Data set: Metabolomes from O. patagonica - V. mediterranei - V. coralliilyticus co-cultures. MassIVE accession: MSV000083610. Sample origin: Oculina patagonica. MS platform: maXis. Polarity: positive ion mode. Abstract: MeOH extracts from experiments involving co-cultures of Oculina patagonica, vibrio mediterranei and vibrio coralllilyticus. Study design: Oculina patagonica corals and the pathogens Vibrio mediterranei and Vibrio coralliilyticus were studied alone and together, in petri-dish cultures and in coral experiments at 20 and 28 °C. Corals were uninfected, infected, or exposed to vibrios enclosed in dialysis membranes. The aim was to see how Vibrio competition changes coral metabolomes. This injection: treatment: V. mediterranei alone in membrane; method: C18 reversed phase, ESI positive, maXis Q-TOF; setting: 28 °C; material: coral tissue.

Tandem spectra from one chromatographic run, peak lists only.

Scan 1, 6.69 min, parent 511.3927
104.0869 / 110
104.1064 / 693
105.1108 / 284
125.0005 / 264
158.0338 / 129
167.9795 / 259
184.0726 / 1000
200.9979 / 125
226.0149 / 115
227.1281 / 118
321.9575 / 113
326.9727 / 141
436.3533 / 129
449.2475 / 208
449.2706 / 193
450.2343 / 171
467.2392 / 133
511.3866 / 134

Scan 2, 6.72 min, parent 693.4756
246.9835 / 60
270.8610 / 46
296.1850 / 45
305.2068 / 66
337.2330 / 50
365.1447 / 54
378.3039 / 61
399.1953 / 49
412.2520 / 59
416.9720 / 49
473.3140 / 44
521.1702 / 54
547.2789 / 45
558.1396 / 47
567.9216 / 41
593.3793 / 63
617.2197 / 52
693.4786 / 1000

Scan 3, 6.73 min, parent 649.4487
115.9536 / 60
177.1298 / 83
184.0751 / 125
185.0910 / 80
212.0842 / 57
246.9987 / 58
296.1475 / 47
301.8949 / 52
439.8882 / 48
461.2212 / 57
473.2973 / 106
476.3213 / 56
532.3620 / 68
533.3410 / 54
534.0526 / 61
590.4543 / 57
591.3359 / 61
649.4517 / 1000

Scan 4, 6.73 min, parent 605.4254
134.0843 / 24
165.1576 / 94
167.9790 / 65
184.0730 / 188
191.9453 / 75
194.8561 / 52
209.1178 / 78
266.8557 / 38
271.1454 / 63
355.2112 / 86
400.2736 / 47
439.3087 / 72
505.2924 / 33
511.2992 / 29
546.2164 / 43
550.2589 / 44
605.4220 / 1000

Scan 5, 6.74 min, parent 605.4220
109.1061 / 65
116.9208 / 42
183.8140 / 56
184.0729 / 55
209.9613 / 48
232.0522 / 34
246.8146 / 25
252.8963 / 51
260.0196 / 47
270.9766 / 48
290.8529 / 56
326.9989 / 36
400.1519 / 30
429.2388 / 47
486.2579 / 39
563.0480 / 42
603.4464 / 31
605.4216 / 1000

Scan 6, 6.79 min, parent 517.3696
145.0087 / 148
172.9302 / 175
184.9051 / 134
188.9193 / 120
233.0188 / 152
248.8018 / 72
275.0909 / 102
350.9453 / 63
387.2543 / 145
417.2993 / 61
456.0026 / 91
459.9789 / 111
464.1539 / 129
482.2257 / 75
485.2776 / 75
488.2108 / 54
499.0991 / 163
517.3681 / 1000

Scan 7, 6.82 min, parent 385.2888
271.9973 / 83
278.0606 / 119
297.3396 / 64
329.2414 / 59
355.8460 / 55
382.3345 / 64
385.2893 / 1000

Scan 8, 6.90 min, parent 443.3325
115.0392 / 118
161.1326 / 74
161.9978 / 71
173.1025 / 76
287.8917 / 68
328.2191 / 68
441.3311 / 54
443.3334 / 1000

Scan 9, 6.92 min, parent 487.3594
176.0676 / 100
239.9733 / 131
275.2439 / 60
302.9685 / 44
303.0023 / 86
319.1195 / 71
327.1979 / 72
379.9999 / 56
425.2106 / 56
443.1432 / 50
445.2883 / 55
487.3610 / 1000

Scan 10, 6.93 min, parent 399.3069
107.0865 / 94
125.9883 / 65
132.0872 / 101
140.8918 / 88
151.9827 / 113
161.9783 / 35
194.9165 / 77
213.0041 / 73
213.0544 / 37
235.2048 / 66
247.9332 / 49
264.1972 / 66
299.1967 / 63
331.2116 / 75
338.1469 / 93
393.9788 / 61
399.3068 / 1000

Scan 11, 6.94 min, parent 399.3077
115.9586 / 110
126.9660 / 42
131.9762 / 90
133.9675 / 40
186.8898 / 57
244.8645 / 63
245.1404 / 64
247.9008 / 44
260.1277 / 39
281.1660 / 41
285.9037 / 60
298.1395 / 48
298.9797 / 63
356.9421 / 52
365.1988 / 61
389.8422 / 34
396.9539 / 58
399.3048 / 1000

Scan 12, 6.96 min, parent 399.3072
117.9648 / 136
131.9716 / 86
176.8787 / 106
207.0753 / 86
235.1533 / 89
259.1593 / 99
263.9396 / 103
267.1026 / 87
268.9178 / 110
295.8929 / 84
311.1753 / 106
319.1840 / 90
328.9860 / 93
353.9500 / 91
357.1211 / 91
359.2465 / 87
371.9047 / 98
399.3083 / 1000
